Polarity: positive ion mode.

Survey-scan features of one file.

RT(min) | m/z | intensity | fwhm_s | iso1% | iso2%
15.44 | 417.317 | 3.6e1 | 6 | - | -
15.45 | 494.458 | 1.3e2 | 13 | - | -
15.45 | 594.577 | 8.9e1 | 10 | - | -
15.45 | 592.556 | 8.9e1 | 4 | - | -
15.45 | 615.492 | 8.6e1 | 3 | - | -
15.45 | 618.580 | 8.2e1 | 7 | - | -
15.45 | 357.252 | 6.8e1 | 8 | - | -
15.45 | 494.806 | 5.5e1 | 9 | - | -
15.45 | 660.489 | 5.2e1 | 12 | - | -
15.45 | 641.549 | 4.6e1 | 4 | - | -
15.45 | 377.310 | 4.2e1 | 4 | - | -
15.45 | 528.544 | 3.3e1 | 4 | - | -
15.46 | 466.413 | 1.1e2 | 3 | - | -
15.46 | 467.419 | 9.1e1 | 12 | - | -
15.46 | 533.472 | 8.6e1 | 14 | - | -
15.46 | 512.503 | 8.6e1 | 14 | - | -
15.46 | 436.364 | 8.0e1 | 14 | - | -
15.46 | 490.417 | 7.7e1 | 10 | - | -
15.46 | 561.504 | 6.9e1 | 8 | - | -
15.46 | 582.576 | 6.8e1 | 6 | - | -
15.46 | 555.454 | 6.7e1 | 7 | - | -
15.46 | 471.351 | 5.1e1 | 5 | - | -
15.46 | 617.460 | 4.2e1 | 3 | - | -
15.46 | 402.290 | 3.3e1 | 4 | - | -
15.47 | 524.503 | 1.3e2 | 10 | - | -
15.47 | 186.979 | 1.1e2 | 76 | - | -
15.47 | 556.448 | 1.1e2 | 15 | - | -
15.47 | 396.328 | 7.6e1 | 6 | - | -
15.47 | 649.640 | 4.1e1 | 6 | - | -
15.47 | 529.433 | 1.4e2 | 12 | - | -
15.47 | 476.402 | 8.9e1 | 11 | - | -
15.47 | 433.341 | 8.1e1 | 11 | - | -
15.47 | 554.449 | 6.7e1 | 7 | - | -
15.47 | 115.964 | 6.4e1 | 21 | - | -
15.47 | 457.341 | 6.3e1 | 12 | - | -
15.47 | 394.338 | 4.8e1 | 22 | - | -
15.47 | 715.485 | 4.6e1 | 9 | - | -
15.47 | 352.294 | 3.3e1 | 3 | - | -
15.48 | 452.391 | 1.2e2 | 18 | - | -
15.48 | 489.403 | 9.8e1 | 3 | - | -
15.48 | 501.396 | 8.3e1 | 20 | - | -
15.48 | 587.487 | 8.1e1 | 5 | - | -
15.48 | 435.350 | 7.7e1 | 5 | - | -
15.48 | 599.498 | 7.6e1 | 7 | - | -
15.48 | 497.477 | 7.2e1 | 5 | - | -
15.48 | 282.272 | 4.3e1 | 8 | - | -
15.48 | 102.087 | 4.3e1 | 15 | - | -
15.48 | 446.340 | 4.2e1 | 4 | - | -
15.48 | 174.956 | 3.3e1 | 7 | - | -
15.49 | 523.477 | 1.2e2 | 4 | - | -
15.49 | 445.325 | 1.2e2 | 15 | - | -
15.49 | 512.402 | 9.2e1 | 10 | - | -
15.49 | 485.376 | 8.9e1 | 20 | - | -
15.49 | 555.446 | 7.5e1 | 6 | - | -
15.49 | 638.641 | 5.9e1 | 5 | - | -
15.49 | 146.982 | 5.6e1 | 8 | - | -
15.49 | 486.381 | 4.7e1 | 5 | - | -
15.49 | 581.557 | 4.7e1 | 4 | - | -
15.49 | 354.283 | 4.7e1 | 11 | - | -
15.49 | 747.552 | 3.7e1 | 5 | - | -
15.49 | 611.621 | 3.6e1 | 5 | - | -
15.50 | 532.468 | 1.3e2 | 28 | - | -
15.50 | 552.528 | 1.3e2 | 16 | - | -
15.50 | 588.519 | 9.7e1 | 6 | - | -
15.50 | 616.463 | 8.2e1 | 10 | - | -
15.50 | 379.296 | 7.1e1 | 8 | - | -
15.50 | 525.507 | 7.0e1 | 3 | - | -
15.50 | 149.024 | 5.0e1 | 15 | - | -
15.50 | 273.165 | 4.8e1 | 5 | - | -
15.50 | 644.610 | 4.1e1 | 7 | - | -
15.51 | 620.599 | 9.1e1 | 4 | - | -
15.51 | 608.592 | 8.6e1 | 6 | - | -
15.51 | 443.329 | 7.2e1 | 6 | - | -
15.51 | 613.514 | 6.2e1 | 6 | - | -
15.51 | 621.582 | 6.1e1 | 4 | - | -
15.51 | 707.503 | 5.2e1 | 4 | - | -
15.51 | 567.445 | 4.6e1 | 5 | - | -
15.51 | 676.662 | 4.5e1 | 3 | - | -
15.51 | 678.254 | 4.0e1 | 10 | - | -
15.51 | 541.541 | 3.6e1 | 6 | - | -
15.52 | 535.477 | 1.1e2 | 3 | - | -
15.52 | 565.512 | 9.7e1 | 4 | - | -
15.52 | 636.615 | 6.8e1 | 4 | - | -
15.52 | 462.383 | 6.2e1 | 3 | - | -
15.52 | 579.545 | 5.7e1 | 9 | - | -
15.52 | 646.614 | 5.6e1 | 13 | - | -
15.52 | 407.331 | 5.2e1 | 3 | - | -
15.52 | 371.282 | 4.7e1 | 2 | - | -
15.53 | 524.498 | 1.5e2 | 4 | - | -
15.53 | 507.449 | 1.2e2 | 12 | - | -
15.53 | 495.453 | 1.1e2 | 11 | - | -
15.53 | 512.407 | 1.1e2 | 13 | - | -
15.53 | 537.502 | 9.5e1 | 6 | - | -
15.53 | 419.334 | 8.7e1 | 5 | - | -
15.53 | 659.516 | 6.8e1 | 7 | - | -
15.53 | 660.626 | 6.1e1 | 19 | - | -
15.53 | 617.558 | 4.5e1 | 7 | - | -
15.53 | 568.576 | 8.0e1 | 7 | - | -
15.53 | 366.317 | 7.0e1 | 5 | - | -
15.53 | 610.613 | 6.2e1 | 7 | - | -
